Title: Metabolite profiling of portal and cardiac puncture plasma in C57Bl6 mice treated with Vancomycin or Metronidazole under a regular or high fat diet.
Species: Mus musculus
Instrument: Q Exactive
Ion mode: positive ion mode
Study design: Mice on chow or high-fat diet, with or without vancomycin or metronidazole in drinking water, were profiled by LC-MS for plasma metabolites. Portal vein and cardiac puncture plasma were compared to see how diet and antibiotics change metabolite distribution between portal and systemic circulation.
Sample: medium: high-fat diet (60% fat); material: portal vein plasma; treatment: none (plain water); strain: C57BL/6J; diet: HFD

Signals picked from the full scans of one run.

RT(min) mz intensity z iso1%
0.31 81.044 2.5e5 - -
0.32 132.055 1.4e6 - -
0.32 148.099 5.0e5 - -
0.32 98.096 3.5e5 - -
0.32 179.092 2.8e5 - -
0.32 180.112 2.6e5 - -
0.32 189.137 2.5e5 - -
0.32 127.038 2.1e5 - -
0.32 163.038 1.9e5 - -
0.33 80.036 2.6e6 - -
0.33 95.023 1.6e6 - -
0.33 99.078 1.4e6 - -
0.33 125.991 1.3e6 - -
0.33 190.145 1.2e6 - -
0.33 107.060 1.2e6 - -
0.33 170.026 1.1e6 - -
0.33 100.935 1.1e6 - -
0.33 179.141 1.0e6 - -
0.33 127.013 8.1e5 - -
0.33 83.049 7.5e5 - -
0.33 165.125 6.9e5 - -
0.33 150.078 6.8e5 - -
0.33 92.036 6.6e5 - -
0.33 102.932 6.6e5 - -
0.33 151.109 6.3e5 - -
0.33 98.047 6.0e5 - -
0.33 88.039 5.9e5 - -
0.33 91.028 5.7e5 - -
0.33 101.096 5.3e5 - -
0.33 87.031 4.9e5 - -
0.33 228.067 4.7e5 - -
0.33 84.965 4.6e5 - -
0.33 108.055 4.6e5 - -
0.33 127.988 4.6e5 - -
0.33 162.078 4.2e5 - -
0.33 137.094 3.9e5 - -
0.33 86.042 3.5e5 - -
0.33 202.107 3.4e5 - -
0.33 141.961 3.4e5 - -
0.33 116.905 3.4e5 - -
0.33 163.097 3.3e5 - -
0.33 118.902 3.1e5 - -
0.33 194.128 3.1e5 - -
0.33 223.062 2.7e5 - -
0.33 126.065 2.7e5 - -
0.33 97.039 2.5e5 - -
0.33 154.133 2.3e5 - -
0.33 84.080 2.2e5 - -
0.33 166.133 2.2e5 - -
0.33 86.962 2.0e5 - -
0.33 148.038 2.0e5 - -
0.33 112.062 1.9e5 - -
0.34 83.060 8.0e5 - -
0.34 159.939 2.7e5 - -
0.34 171.148 1.4e6 - -
0.34 216.094 3.2e5 - -
0.34 242.257 2.8e6 1 16
0.34 111.091 1.3e6 - -
0.34 158.164 9.3e5 - -
0.34 216.242 7.7e5 - -
0.34 118.122 6.9e5 - -
0.34 188.211 6.8e5 - -
0.34 184.180 5.1e5 - -
0.34 244.273 3.5e5 - -
0.34 90.976 3.4e5 - -
0.34 126.021 3.3e5 - -
0.34 153.138 3.3e5 - -
0.34 156.149 3.2e5 - -
0.34 114.091 3.0e5 - -
0.34 80.947 3.0e5 - -
0.34 168.161 2.6e5 - -
0.34 162.111 2.6e5 - -
0.34 215.230 2.4e5 - -
0.34 270.288 2.0e5 - -
0.34 125.986 1.7e5 - -
0.35 240.242 2.2e6 1 15
0.35 103.130 2.0e6 - -
0.35 141.138 1.2e6 1 11
0.35 129.146 8.7e5 - -
0.35 87.091 4.7e5 - -
0.35 116.106 4.4e5 - -
0.35 187.216 4.3e5 - -
0.35 113.107 3.1e5 - -
0.35 159.148 2.8e5 - -
0.35 187.180 2.4e5 - -
0.35 146.153 2.2e5 - -
0.35 134.117 1.7e5 - -
0.35 75.099 2.8e6 - -
0.35 284.205 6.3e5 1 14
0.35 88.075 4.6e5 - -
0.35 101.119 3.9e5 - -
0.35 143.154 2.2e5 - -
0.35 328.231 2.2e5 - -
0.35 216.095 1.8e5 - -
0.35 185.164 1.7e5 - -
0.36 86.096 5.2e5 - -
0.36 118.064 4.3e5 1 12
0.36 240.179 1.2e6 1 12
0.37 75.099 1.8e6 - -
0.38 135.101 4.5e5 1 8
0.38 196.153 6.3e5 1 10
0.41 296.043 4.5e5 1 6
0.41 163.132 1.0e6 - -
0.44 146.980 2.4e5 - -
0.44 100.075 2.7e5 - -
0.47 130.060 2.5e5 - -
0.52 130.060 3.2e5 - -
0.54 130.060 3.3e5 - -
0.54 135.101 3.7e5 - -
0.55 102.127 1.2e6 - -
0.60 74.096 2.8e6 - -
0.63 102.127 6.6e5 - -
0.67 102.127 5.3e5 - -
0.70 171.148 6.1e5 - -
0.70 144.981 5.3e5 1 5
0.70 79.021 9.1e5 - -
0.71 135.101 3.4e5 - -
0.80 85.039 2.2e5 - -
0.83 86.096 3.1e5 1 6
0.84 74.096 1.2e6 - -
0.86 130.060 5.2e5 - -
0.87 173.077 3.6e5 1 8
0.90 85.039 2.3e5 1 4
0.91 135.101 3.3e5 - -
0.92 85.039 2.2e5 - -
0.93 223.987 4.8e5 - -
0.95 74.096 1.0e6 - -
0.98 194.065 1.8e5 1 6
0.98 177.038 2.5e5 - -
1.02 279.135 3.0e5 - -
1.02 223.073 8.2e5 1 7
1.03 206.047 3.3e5 1 8
1.04 130.060 4.8e5 - -
1.04 211.111 3.0e5 1 17
1.06 171.148 6.2e5 - -
1.06 250.986 1.3e6 - -
1.06 250.036 5.4e5 1 9
1.06 264.052 1.9e5 1 11
1.10 369.349 1.2e6 1 28
1.11 282.008 2.6e5 - -
1.16 151.096 1.8e6 1 6
1.16 74.096 9.3e5 - -
1.16 196.125 2.3e5 1 12
1.18 144.981 3.0e5 - -
1.19 241.002 7.0e5 - -
1.21 135.101 3.1e5 - -
1.22 171.148 5.8e5 - -
1.24 135.101 2.8e5 - -
1.25 85.039 2.4e5 - -
1.25 212.148 1.9e5 - -
1.26 168.122 4.1e5 - -
1.28 195.122 2.7e6 - -
1.29 190.049 4.1e5 1 11
1.29 135.101 2.9e5 - -
1.30 296.043 4.6e5 1 4
1.30 173.077 2.8e5 1 7
1.30 85.039 2.7e5 - -
1.31 130.060 5.9e5 - -
1.33 144.981 2.2e5 - -
1.33 74.096 9.1e5 - -
1.33 217.103 3.0e5 1 10
1.34 256.174 4.0e5 - -
1.35 114.986 6.3e5 - -
1.36 300.199 3.8e5 - -
1.37 239.147 9.1e5 - -
1.37 135.101 2.7e5 - -
1.38 171.148 4.7e5 - -
1.39 135.101 2.7e5 - -
1.39 188.957 2.2e5 - -
1.39 190.956 2.1e5 - -
1.40 114.986 9.2e5 - -
1.40 74.096 9.0e5 - -
1.40 312.885 8.9e5 - -
1.40 506.791 4.8e5 - -
1.40 508.788 4.8e5 - -
1.40 308.890 2.9e5 - -
1.40 504.792 2.8e5 - -
1.40 314.883 2.8e5 - -
1.40 140.106 2.5e5 - -
1.40 510.786 2.3e5 - -
1.40 605.740 1.8e5 - -
1.40 310.887 9.2e5 - -
1.40 116.984 8.5e5 - -
1.40 409.838 2.7e5 - -
1.40 213.936 1.8e5 - -
1.40 283.173 1.8e5 1 15
1.40 411.836 1.7e5 - -
1.41 407.840 1.8e5 - -
1.43 111.020 1.9e5 - -
1.46 114.986 5.2e5 - -
1.48 116.984 6.0e5 - -
1.48 114.986 5.4e5 - -
1.49 717.623 1.8e5 - -
1.50 697.588 2.0e5 1 42
1.50 305.245 1.9e5 - -
1.51 319.224 9.9e5 - -
1.51 736.581 4.6e5 1 57
1.51 175.147 4.1e5 1 16
1.51 135.116 4.1e5 1 12
1.51 663.566 4.1e5 1 39
